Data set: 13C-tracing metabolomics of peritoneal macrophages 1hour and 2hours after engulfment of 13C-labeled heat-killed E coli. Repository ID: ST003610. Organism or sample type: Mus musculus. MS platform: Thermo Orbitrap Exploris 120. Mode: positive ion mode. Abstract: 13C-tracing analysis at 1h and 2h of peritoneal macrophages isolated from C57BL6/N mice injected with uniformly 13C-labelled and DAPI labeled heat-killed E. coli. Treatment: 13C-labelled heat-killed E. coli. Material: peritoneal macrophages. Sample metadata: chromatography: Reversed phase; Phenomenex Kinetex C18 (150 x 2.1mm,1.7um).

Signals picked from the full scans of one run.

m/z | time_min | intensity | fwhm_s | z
426.358 | 2.15 | 1.5e6 | 2 | 1
83.061 | 2.18 | 1.7e6 | 2 | -
126.103 | 2.20 | 1.1e6 | 3 | -
195.102 | 2.21 | 6.2e6 | 2 | 1
124.087 | 2.21 | 2.2e6 | 2 | -
113.071 | 2.21 | 1.8e6 | 2 | -
167.070 | 2.21 | 1.7e6 | 2 | 1
99.056 | 2.21 | 1.2e6 | 2 | -
326.378 | 2.21 | 3.0e6 | 2 | 1
794.606 | 2.22 | 4.2e6 | 23 | 1
768.591 | 2.22 | 3.1e6 | 23 | 1
810.602 | 2.22 | 1.6e6 | 23 | 1
760.586 | 2.22 | 1.5e6 | 42 | 1
786.601 | 2.22 | 1.3e6 | 42 | -
796.586 | 2.22 | 1.0e6 | 25 | 1
734.570 | 2.23 | 1.4e6 | 26 | 1
816.588 | 2.23 | 1.1e6 | 39 | 1
87.092 | 2.24 | 1.2e6 | 3 | -
724.528 | 2.24 | 1.4e6 | 17 | -
111.020 | 2.29 | 3.2e6 | 4 | -
328.321 | 2.33 | 1.7e6 | 3 | 1
306.264 | 2.33 | 1.5e6 | 1 | 1
399.251 | 2.34 | 1.8e6 | 2 | 1
430.389 | 2.35 | 8.7e6 | 4 | 1
124.087 | 2.35 | 2.4e6 | 2 | 1
113.071 | 2.35 | 1.6e6 | 2 | 1
99.056 | 2.35 | 1.4e6 | 2 | -
85.076 | 2.35 | 3.8e6 | 2 | 1
83.061 | 2.35 | 3.0e6 | 2 | -
69.045 | 2.39 | 1.8e6 | 19 | -
338.342 | 2.39 | 1.3e6 | 3 | 1
83.061 | 2.40 | 2.5e6 | 2 | -
124.087 | 2.40 | 2.1e6 | 2 | -
99.055 | 2.40 | 1.2e6 | 2 | -
128.118 | 2.40 | 1.0e6 | 2 | 1
111.020 | 2.43 | 3.0e6 | 2 | -
111.020 | 2.49 | 3.2e6 | 5 | -
85.076 | 2.51 | 2.6e6 | 2 | -
367.368 | 2.52 | 1.5e6 | 8 | 1
85.076 | 2.55 | 3.6e6 | 4 | -
124.087 | 2.55 | 2.2e6 | 2 | -
99.056 | 2.55 | 1.5e6 | 2 | 1
102.128 | 2.58 | 1.7e6 | 18 | -
782.570 | 2.63 | 3.1e6 | 25 | 1
804.552 | 2.63 | 1.1e6 | 20 | 1
111.020 | 2.65 | 4.0e6 | 8 | -
85.076 | 2.68 | 3.6e6 | 2 | -
111.020 | 2.70 | 4.5e6 | 1 | -
112.018 | 2.70 | 1.9e6 | 17 | -
111.020 | 2.70 | 4.4e6 | 4 | -
130.159 | 2.70 | 2.2e6 | 25 | -
85.076 | 2.71 | 3.3e6 | 2 | -
69.045 | 2.76 | 2.2e6 | 22 | -
111.020 | 2.78 | 4.8e6 | 3 | -
532.440 | 2.79 | 2.9e6 | 9 | 1
537.395 | 2.79 | 1.3e7 | 14 | 1
515.413 | 2.79 | 1.6e6 | 12 | 1
768.555 | 2.79 | 1.6e6 | 21 | -
83.061 | 2.79 | 3.7e6 | 2 | -
110.071 | 2.79 | 1.2e6 | 1 | -
74.096 | 2.80 | 1.2e6 | 42 | -
99.056 | 2.81 | 1.6e6 | 2 | -
124.087 | 2.82 | 3.2e6 | 2 | 1
81.045 | 2.82 | 2.9e6 | 41 | -
113.071 | 2.82 | 1.5e6 | 2 | -
128.118 | 2.82 | 1.3e6 | 1 | -
87.092 | 2.82 | 1.2e6 | 1 | -
126.103 | 2.82 | 1.2e6 | 1 | 1
184.986 | 2.82 | 1.4e6 | 31 | -
69.045 | 2.83 | 2.3e6 | 26 | -
102.128 | 2.83 | 1.7e6 | 4 | -
111.020 | 2.84 | 4.4e6 | 2 | -
112.018 | 2.84 | 1.9e6 | 7 | -
111.020 | 2.86 | 4.0e6 | 1 | -
124.087 | 2.88 | 3.1e6 | 2 | -
81.045 | 2.88 | 2.7e6 | 7 | -
99.056 | 2.88 | 1.8e6 | 3 | -
113.071 | 2.88 | 1.8e6 | 6 | 1
85.076 | 2.88 | 3.7e6 | 3 | -
83.061 | 2.88 | 2.8e6 | 2 | -
112.018 | 2.88 | 1.7e6 | 23 | -
111.020 | 2.89 | 4.4e6 | 2 | -
102.128 | 2.89 | 1.8e6 | 2 | -
111.020 | 2.93 | 3.7e6 | 2 | -
83.061 | 2.93 | 3.3e6 | 3 | -
87.092 | 2.93 | 1.0e6 | 2 | -
126.103 | 2.93 | 1.0e6 | 2 | -
111.020 | 2.96 | 3.9e6 | 1 | -
810.601 | 2.96 | 2.9e6 | 49 | 1
758.570 | 2.96 | 1.6e6 | 28 | 1
111.020 | 2.97 | 3.8e6 | 1 | -
111.020 | 2.99 | 3.8e6 | 2 | -
85.076 | 2.99 | 3.0e6 | 4 | -
81.045 | 2.99 | 2.6e6 | 2 | -
111.020 | 3.02 | 3.4e6 | 7 | -
81.045 | 3.04 | 2.0e6 | 2 | -
832.583 | 3.04 | 1.8e6 | 24 | 1
102.128 | 3.04 | 1.7e6 | 5 | -
780.552 | 3.04 | 1.1e6 | 14 | 1
102.128 | 3.06 | 1.7e6 | 4 | -
81.045 | 3.07 | 2.3e6 | 3 | -
184.986 | 3.09 | 1.2e6 | 12 | -
81.045 | 3.11 | 1.9e6 | 1 | -
102.128 | 3.13 | 1.6e6 | 1 | -
102.128 | 3.16 | 1.6e6 | 7 | -
409.184 | 3.21 | 1.2e6 | 2 | 1
81.045 | 3.22 | 2.4e6 | 8 | -
369.352 | 3.23 | 3.1e6 | 10 | 1
111.020 | 3.24 | 3.1e6 | 1 | -
111.020 | 3.27 | 3.0e6 | 2 | -
81.045 | 3.27 | 2.1e6 | 3 | -
102.128 | 3.27 | 1.5e6 | 1 | -
124.087 | 3.29 | 3.3e6 | 1 | 1
99.056 | 3.29 | 1.8e6 | 1 | -
111.020 | 3.30 | 3.0e6 | 4 | -
102.128 | 3.30 | 1.6e6 | 3 | -
536.166 | 3.34 | 8.5e6 | 6 | 1
130.159 | 3.35 | 2.3e6 | 28 | -
102.128 | 3.35 | 2.1e6 | 3 | -
184.986 | 3.35 | 1.3e6 | 12 | -
85.076 | 3.41 | 2.6e6 | 2 | -
130.159 | 3.41 | 2.1e6 | 1 | -
102.128 | 3.42 | 1.9e6 | 4 | -
85.076 | 3.43 | 2.0e6 | 2 | -
130.159 | 3.44 | 2.1e6 | 2 | -
85.076 | 3.46 | 3.4e6 | 3 | -
111.020 | 3.47 | 2.9e6 | 3 | -
112.018 | 3.47 | 1.1e6 | 11 | -
81.045 | 3.49 | 2.3e6 | 2 | -
81.045 | 3.50 | 2.6e6 | 2 | -
124.087 | 3.50 | 2.4e6 | 5 | -
99.056 | 3.50 | 1.3e6 | 7 | -
111.020 | 3.51 | 2.8e6 | 4 | -
184.986 | 3.54 | 1.2e6 | 6 | -
111.020 | 3.56 | 2.5e6 | 1 | -
83.061 | 3.57 | 2.3e6 | 3 | -
111.020 | 3.57 | 2.6e6 | 1 | -
130.159 | 3.59 | 2.3e6 | 9 | -
102.128 | 3.59 | 1.9e6 | 5 | -
184.986 | 3.59 | 1.3e6 | 6 | -
111.020 | 3.61 | 2.8e6 | 3 | -
85.076 | 3.62 | 4.0e6 | 4 | 1
81.045 | 3.62 | 2.9e6 | 2 | -
99.056 | 3.62 | 1.6e6 | 7 | -
87.092 | 3.62 | 1.3e6 | 2 | -
85.076 | 3.63 | 6.1e6 | 2 | 1
83.061 | 3.63 | 3.7e6 | 4 | 1
124.087 | 3.63 | 3.2e6 | 5 | 1
128.118 | 3.63 | 1.4e6 | 2 | 1
110.071 | 3.63 | 1.4e6 | 4 | 1
126.103 | 3.63 | 1.3e6 | 2 | 1
97.076 | 3.63 | 1.2e6 | 4 | 1
81.045 | 3.65 | 2.6e6 | 2 | -
686.440 | 3.65 | 1.0e6 | 6 | -
102.128 | 3.66 | 3.0e6 | 3 | -
413.266 | 3.66 | 1.1e6 | 2 | 1
102.128 | 3.67 | 4.0e6 | 1 | -
130.159 | 3.68 | 5.5e6 | 4 | -
88.112 | 3.68 | 2.5e6 | 2 | -
153.139 | 3.68 | 1.9e6 | 85 | -
90.977 | 3.68 | 1.7e6 | 4 | -
663.454 | 3.68 | 1.4e6 | 6 | 1
708.512 | 3.68 | 2.7e6 | 4 | 1
685.436 | 3.68 | 2.3e6 | 6 | -
680.481 | 3.68 | 1.9e6 | 5 | 1
393.298 | 3.69 | 1.4e7 | 2 | 1
371.316 | 3.69 | 1.5e6 | 2 | 1
226.951 | 3.69 | 4.7e6 | 4 | 1
69.045 | 3.69 | 4.1e6 | 3 | 1
158.964 | 3.69 | 1.5e6 | 4 | -
130.159 | 3.69 | 7.1e6 | 2 | 1
102.128 | 3.69 | 5.7e6 | 2 | 1
88.112 | 3.69 | 3.4e6 | 2 | 1
81.045 | 3.69 | 3.1e6 | 3 | 1
74.096 | 3.69 | 2.6e6 | 4 | 1
113.071 | 3.69 | 1.3e6 | 8 | -
216.923 | 3.69 | 1.1e6 | 4 | -
144.982 | 3.70 | 3.9e6 | 5 | 1
153.139 | 3.70 | 2.9e6 | 2 | 1
150.128 | 3.70 | 2.6e6 | 16 | 1
122.097 | 3.70 | 1.3e6 | 6 | 1
213.142 | 3.70 | 1.0e6 | 70 | 1
85.076 | 3.71 | 4.4e6 | 3 | -
725.557 | 3.71 | 1.4e6 | 3 | 1
752.559 | 3.71 | 1.2e6 | 6 | 1
112.018 | 3.72 | 1.7e7 | 1 | -
703.575 | 3.72 | 4.1e6 | 5 | 1
91.505 | 3.72 | 1.6e6 | 1 | -
244.181 | 3.72 | 1.3e6 | 1 | -
131.534 | 3.72 | 1.5e7 | 1 | -
223.988 | 3.72 | 7.2e6 | 3 | 1
100.510 | 3.72 | 6.9e6 | 1 | -
110.020 | 3.72 | 5.9e6 | 1 | -
89.507 | 3.72 | 2.3e6 | 2 | -
165.991 | 3.73 | 4.5e6 | 1 | -
154.990 | 3.73 | 2.5e6 | 1 | -
94.546 | 3.73 | 1.1e6 | 1 | -
200.972 | 3.73 | 1.1e6 | 5 | -
99.512 | 3.73 | 2.7e7 | 1 | -
98.512 | 3.73 | 1.6e7 | 1 | -
